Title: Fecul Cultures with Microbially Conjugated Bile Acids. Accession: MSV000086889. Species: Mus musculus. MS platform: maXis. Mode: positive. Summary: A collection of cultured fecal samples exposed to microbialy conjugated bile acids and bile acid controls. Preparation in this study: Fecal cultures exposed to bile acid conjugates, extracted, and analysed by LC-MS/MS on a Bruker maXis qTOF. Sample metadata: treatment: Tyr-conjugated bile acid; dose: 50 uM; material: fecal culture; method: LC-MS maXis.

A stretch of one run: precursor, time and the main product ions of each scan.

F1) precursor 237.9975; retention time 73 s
dominant (above 30% of base peak): 191.9926
intermediate (10-30%): 122.0001 138.9674 192.9967 193.9883
minor (below 10%): 79.0573 105.0706 123.0052 130.0680 146.0511 152.0175 159.0125 165.9789 203.9335

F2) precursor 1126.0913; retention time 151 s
dominant (above 30% of base peak): 188.0690 205.0950
intermediate (10-30%): 206.1014 922.0400
minor (below 10%): 146.0548 170.0461 227.0681 782.3793 857.2762 921.9861 924.0512 954.4526

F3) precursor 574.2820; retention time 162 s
dominant (above 30% of base peak): 132.0725 209.0537 226.0791 243.1055 372.1478
intermediate (10-30%): 129.0642 152.0493 215.1152 215.1373 227.0836 240.0983 244.1037 266.1123 355.1191

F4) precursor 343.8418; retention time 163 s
dominant (above 30% of base peak): 110.0694 244.1632
intermediate (10-30%): 84.0798 120.0783 129.1006 130.0838 147.1115 217.1318 266.1565
minor (below 10%): 226.1536 239.1385 240.1295 248.1473 341.1797

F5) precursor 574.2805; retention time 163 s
dominant (above 30% of base peak): 132.0753 226.0803 243.1071 372.1471
intermediate (10-30%): 115.0488 129.0998 152.0526 198.0840 209.0543 244.1079 296.0901 338.0938 355.1224 373.1403

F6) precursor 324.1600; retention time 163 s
dominant (above 30% of base peak): 272.1352
intermediate (10-30%): 110.0707 200.1480 213.0883 213.1223 273.1385
minor (below 10%): 112.0842 120.0759 183.1496 184.1187 185.0963 245.1436 254.1210 271.1622

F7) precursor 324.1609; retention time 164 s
dominant (above 30% of base peak): 272.1337
intermediate (10-30%): 112.0868 183.1216 200.1481 213.0847 255.1062 273.1353
minor (below 10%): 110.0719 120.0794 140.0767 182.0433 183.1461 213.1223 227.1151

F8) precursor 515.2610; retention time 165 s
dominant (above 30% of base peak): 110.0696 129.0990 244.1633
intermediate (10-30%): 130.0468 147.0737 147.1108 189.0827 217.1330 226.1526 241.0813 266.1593 276.1280 483.2665 515.2604

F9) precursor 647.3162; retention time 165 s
dominant (above 30% of base peak): 583.3155 584.3220 647.3091
intermediate (10-30%): 229.1556 231.1159 244.1324 245.1127 255.1027 272.1314
minor (below 10%): 183.1161 245.1421 355.1649 566.2923 630.3082

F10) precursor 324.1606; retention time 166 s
dominant (above 30% of base peak): 272.1333
intermediate (10-30%): 183.1238 200.1488 213.0840 273.1366
minor (below 10%): 112.0864 120.0780 183.1428 195.0727 212.1018 213.1233 229.1517 255.1058 271.1502

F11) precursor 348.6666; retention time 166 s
dominant (above 30% of base peak): 110.0688 136.0744 244.1259 253.0905 340.1245
intermediate (10-30%): 130.0473 147.0765 181.1048 207.0863 227.0988 235.0802 292.0988 304.0975 322.1109

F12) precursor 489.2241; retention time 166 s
dominant (above 30% of base peak): 203.1022 318.1291
intermediate (10-30%): 171.0762 229.1519 319.1331
minor (below 10%): 129.1008 140.0700 143.0811 168.0663 205.0785 231.0945 245.0763 262.1417 373.1703

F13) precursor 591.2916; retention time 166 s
dominant (above 30% of base peak): 332.1427 591.2863
intermediate (10-30%): 110.0713 185.0880 223.1528 235.0893 251.1470 333.1435
minor (below 10%): 187.1037 257.1575 314.1309 361.1929 379.2083 431.2090

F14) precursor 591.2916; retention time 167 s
dominant (above 30% of base peak): 332.1440 591.2949
intermediate (10-30%): 110.0694 185.0916 223.1529 235.0906 251.1507
minor (below 10%): 138.0653 148.0587 314.1311 333.1472 361.1974 379.2087 583.2681

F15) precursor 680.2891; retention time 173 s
dominant (above 30% of base peak): 185.0880 331.1577
intermediate (10-30%): 110.0695 136.0726 157.0959 187.1454 215.1351 234.1090 242.1131 244.1409 313.1523 332.1562 357.1749 399.1889

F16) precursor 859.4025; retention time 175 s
dominant (above 30% of base peak): 647.2530
intermediate (10-30%): 501.2310 648.2560 859.4086
minor (below 10%): 188.0975 204.0971 254.1451 269.0565 284.1147 384.1899 399.2198 420.1978 502.2212 767.3812

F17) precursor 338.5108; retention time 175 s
dominant (above 30% of base peak): 110.0699 244.1628
intermediate (10-30%): 84.0802 120.0781 129.1014 147.1109 217.1316 226.1520 266.1574
minor (below 10%): 130.0853 139.1209 155.0920 245.1681 248.1487

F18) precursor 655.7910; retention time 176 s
dominant (above 30% of base peak): 229.1521
intermediate (10-30%): 175.0896 230.1579
minor (below 10%): 102.0524 127.0867 148.0564 203.0833 219.0946 244.1263 256.0862 263.1348 357.1723 485.2376 560.2387

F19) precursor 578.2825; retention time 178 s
dominant (above 30% of base peak): 229.1525
intermediate (10-30%): 127.0867 129.0999 136.0732 175.0890 175.1150 181.0969 185.0923 203.1030 259.0725 268.1262 312.1862 332.1238 358.1772

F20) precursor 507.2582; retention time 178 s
dominant (above 30% of base peak): 110.0681 143.1165 213.1215 244.1632
intermediate (10-30%): 86.0933 129.1018 156.0760 171.0738 188.1047 199.1406 248.1552 272.1223 382.1684 400.1753

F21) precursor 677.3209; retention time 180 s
dominant (above 30% of base peak): 244.1304
intermediate (10-30%): 102.0521 136.0750 147.0739 187.1436 215.1389 217.0823 233.1301 245.1273 247.1091 247.1304 293.1100 431.2037 504.2491

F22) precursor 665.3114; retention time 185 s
dominant (above 30% of base peak): 203.1000 229.1159 300.1521
intermediate (10-30%): 136.0726 207.1063 230.1172 244.1280 366.1718 463.2097
minor (below 10%): 115.0367 189.1228 201.1217 301.1531 304.1080

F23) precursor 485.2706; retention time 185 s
dominant (above 30% of base peak): 217.1162 272.1320
intermediate (10-30%): 102.0528 127.0853 129.1000 148.0599 175.0883 189.0850 203.0823 218.1187 235.0876 240.1317 357.2120 442.2324

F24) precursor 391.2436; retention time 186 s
dominant (above 30% of base peak): 136.0742 185.1622 197.1262 199.1081 227.1002 244.1257 245.1146 249.1582 276.1517 373.2063
intermediate (10-30%): 116.0640 169.1325 213.1536 258.1482

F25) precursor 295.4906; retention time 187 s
dominant (above 30% of base peak): 110.0673 120.0782 129.0997 176.1163
intermediate (10-30%): 84.0414 84.0781 103.0519 139.0461 181.0559 187.1042 209.0940 223.1508 226.1182 263.1372

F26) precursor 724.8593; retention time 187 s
dominant (above 30% of base peak): 437.1983
intermediate (10-30%): 147.0764 185.0862 240.1310 262.0970 288.1229 357.2094 438.2032 472.2284 508.2468 509.2401 619.2659 722.3129 724.8514

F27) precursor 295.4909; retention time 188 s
dominant (above 30% of base peak): 84.0781 110.0681 120.0787 129.0995 176.1165 187.1057
intermediate (10-30%): 84.0439 93.0419 103.0510 111.0734 142.0839 181.0582 209.0922 226.1169

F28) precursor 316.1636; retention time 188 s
dominant (above 30% of base peak): 272.1317
intermediate (10-30%): 183.1202 195.0742 200.1496 213.0856 255.1082 273.1346
minor (below 10%): 104.0508 112.0854 140.0803 141.0999 157.1062 214.0826 227.1141

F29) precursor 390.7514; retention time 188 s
dominant (above 30% of base peak): 147.0734 244.1261
intermediate (10-30%): 84.0756 130.0488 136.0739 181.0969 183.1473 197.1618 211.1410 227.0993 245.1156 263.1356 323.2419 341.2541

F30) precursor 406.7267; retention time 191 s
dominant (above 30% of base peak): 155.1155 158.0908 183.1426 186.0860 203.1190 211.1413 217.1142 285.1497 312.1850
intermediate (10-30%): 104.0481 199.1063 215.1343 223.1077 294.1775

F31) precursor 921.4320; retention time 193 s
dominant (above 30% of base peak): 331.1602 591.2782 921.4365
intermediate (10-30%): 136.0727 332.1614 411.1921 428.2148 478.1873 494.2126 563.2791 592.2844 593.2801
minor (below 10%): 363.1677 564.2951

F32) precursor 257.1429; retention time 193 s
dominant (above 30% of base peak): 110.0686
intermediate (10-30%): 120.0770 235.1146
minor (below 10%): 83.0591 93.0429 105.0725 122.0728 162.0622 166.0573 174.0984 188.1372 217.1054 234.1261 251.1463

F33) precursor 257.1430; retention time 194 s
dominant (above 30% of base peak): 110.0693 120.0798
intermediate (10-30%): 103.0530 111.0733 235.1187
minor (below 10%): 83.0596 84.0775 86.0961 121.0838 138.0589 166.0607 178.1324 217.1044 245.1284

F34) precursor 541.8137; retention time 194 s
dominant (above 30% of base peak): 244.1280
intermediate (10-30%): 147.0753 245.1325 279.0872
minor (below 10%): 102.0530 132.1015 216.1018 216.1355 227.1006 246.1367 314.1328 314.1664 385.2188 530.2996

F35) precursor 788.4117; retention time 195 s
dominant (above 30% of base peak): 788.4161
minor (below 10%): 203.0941 205.0855 227.1098 230.1123 244.1310 286.1528 298.1755 558.2932 675.3206 676.3318 771.3922 772.3969 786.3961

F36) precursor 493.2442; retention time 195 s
dominant (above 30% of base peak): 263.1396
intermediate (10-30%): 189.0873 199.0709 201.1228 219.1342 229.1133 264.1432
minor (below 10%): 84.0434 120.0774 217.0840 217.1147 279.1212 315.1719 324.1597

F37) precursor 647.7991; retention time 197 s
dominant (above 30% of base peak): 229.1491
intermediate (10-30%): 230.1530 244.1228
minor (below 10%): 104.0545 129.1001 197.1223 215.1304 256.0879 310.2088 360.1868 387.2159 409.2807 440.2428 647.7982

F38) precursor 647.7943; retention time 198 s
dominant (above 30% of base peak): 229.1527 244.1276
intermediate (10-30%): 230.1572 440.2444
minor (below 10%): 197.1263 256.0931 310.2095 360.1901 387.2201 409.2769 472.2313 473.2444 474.2377 647.7966

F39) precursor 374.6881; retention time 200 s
dominant (above 30% of base peak): 167.0806 185.0909 244.1640
intermediate (10-30%): 129.1010 147.1114 217.1317 226.1541 233.0935
minor (below 10%): 104.0528 120.0803 122.0591 130.0878 197.1291 245.1252

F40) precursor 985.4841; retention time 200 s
dominant (above 30% of base peak): 769.4138 985.4906
intermediate (10-30%): 324.1573 522.2151 635.3029 653.3127 654.3146 770.4130
minor (below 10%): 540.2251 551.2828 672.3407 768.3621 850.4081 868.4053

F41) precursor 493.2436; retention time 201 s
dominant (above 30% of base peak): 263.1372
intermediate (10-30%): 189.0865 201.1222 219.1316 227.1015 264.1406 324.1553 437.2322
minor (below 10%): 118.0854 171.0747 199.0696 217.0817 229.1163 279.1333

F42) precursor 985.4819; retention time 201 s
dominant (above 30% of base peak): 769.4071 985.4822
intermediate (10-30%): 653.3038 654.3105 770.4069
minor (below 10%): 296.1165 296.1599 324.1448 324.1647 522.2266 540.2192 551.2941 635.3137 967.4841

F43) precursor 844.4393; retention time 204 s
dominant (above 30% of base peak): 244.0952 844.4355
intermediate (10-30%): 171.0757 198.0863 211.1414 258.1011 373.1380 469.1853 485.2704 486.2148 513.2670 642.2894 674.3185 756.3965

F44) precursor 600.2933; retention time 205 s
dominant (above 30% of base peak): 226.0817 243.1117 243.1314 244.0936 244.1290 358.1317
intermediate (10-30%): 132.0759 213.1571 215.1385 245.1290 390.1790 391.1883 455.2815 471.2218

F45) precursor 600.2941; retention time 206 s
dominant (above 30% of base peak): 228.1348 243.1055 244.0907 244.1280 358.1346 471.2146
intermediate (10-30%): 132.0749 215.1111 217.1229 226.0827 245.1113 314.1733 356.2194 443.2226

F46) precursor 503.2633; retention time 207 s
dominant (above 30% of base peak): 129.0657 215.1336 240.0988 245.1856 258.1066
intermediate (10-30%): 147.0732 156.0810 185.1635 213.0840 241.0795 243.1337 244.1311 259.1075 372.1924

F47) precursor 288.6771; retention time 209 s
dominant (above 30% of base peak): 110.0694 116.0706 178.1322 223.1520 251.1442
intermediate (10-30%): 95.0570 120.0785 224.1630
minor (below 10%): 172.0770 173.1176 181.1049 185.0207 191.1131 274.1937

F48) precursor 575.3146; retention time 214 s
dominant (above 30% of base peak): 173.1252 201.1206 244.1261 300.1895
intermediate (10-30%): 86.0932 116.0694 120.0791 129.1010 136.0744 147.0735 219.1094 245.1279 263.1341 279.1278

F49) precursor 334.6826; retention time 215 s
dominant (above 30% of base peak): 201.1208 212.0998 229.1517
intermediate (10-30%): 86.0961 141.0997 156.1000 167.0805 184.1053 195.0720 213.1030 309.1409
minor (below 10%): 125.0708 183.1463 202.1221

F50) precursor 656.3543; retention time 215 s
dominant (above 30% of base peak): 136.0721 243.1651 427.2511
intermediate (10-30%): 181.0940 228.1336 229.1481 244.1267 245.1117 292.1303 421.1707 428.2451 582.3299 654.3781 656.3453

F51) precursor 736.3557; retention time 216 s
dominant (above 30% of base peak): 263.1335 736.3478
intermediate (10-30%): 203.1018 231.0882 264.1382
minor (below 10%): 217.0769 341.1756 346.1157 400.1891 401.1955 475.1559 605.2858 641.3704 733.3580

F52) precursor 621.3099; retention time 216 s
dominant (above 30% of base peak): 263.1378
intermediate (10-30%): 217.0789 245.0748 264.1401 621.3111
minor (below 10%): 186.1228 215.1381 242.1451 243.1407 244.1286 245.1324 358.1558 382.1848 400.1904

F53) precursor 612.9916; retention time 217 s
dominant (above 30% of base peak): 185.1629 217.1160
intermediate (10-30%): 129.1005 199.1015 199.1447 211.1383 213.1557 215.1464 243.1344 268.1666 294.1786 318.1659 398.1786
minor (below 10%): 186.1305

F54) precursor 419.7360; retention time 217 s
dominant (above 30% of base peak): 169.1307 197.1276 212.1050 215.1393 272.1539
intermediate (10-30%): 155.0810 170.1339 195.0718 216.1432 240.0949 254.1461 258.1042 299.1667 367.2276

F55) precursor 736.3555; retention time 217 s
dominant (above 30% of base peak): 263.1374 736.3461
intermediate (10-30%): 203.0991 264.1400 344.1736 400.2022 733.3944
minor (below 10%): 120.0801 147.0755 231.1034 346.1151 389.2129 455.2761 475.1685

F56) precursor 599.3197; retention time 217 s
dominant (above 30% of base peak): 185.1630 213.1574 219.1300
intermediate (10-30%): 173.0874 186.1673 214.1574 216.0905 243.1340 324.1511 333.1716 342.1938 429.2368 437.2324 524.2630

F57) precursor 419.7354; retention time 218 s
dominant (above 30% of base peak): 169.1319 215.1364
intermediate (10-30%): 127.0816 129.0994 155.0780 167.0771 195.0772 197.1272 212.1003 240.0967 241.0768 254.1439 258.1080 272.1611

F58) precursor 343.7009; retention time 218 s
dominant (above 30% of base peak): 112.0824 113.0683 155.0797 157.1079 169.1059 186.1342 197.1039 214.1289 229.1515 311.1790
intermediate (10-30%): 130.0860 244.1634 284.1252 294.1523

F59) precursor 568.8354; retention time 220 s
dominant (above 30% of base peak): 230.1115 231.0951
intermediate (10-30%): 129.1000
minor (below 10%): 133.0561 136.0696 148.0595 213.0824 215.1370 226.1148 228.1701 235.1373 245.1223 332.1539 468.2451

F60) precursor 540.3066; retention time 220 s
dominant (above 30% of base peak): 200.1380 215.1387
intermediate (10-30%): 201.1405 216.1412 228.1318
minor (below 10%): 116.0703 155.1135 183.1112 185.1304 201.1219 244.1283 264.1387 298.1714 316.1844
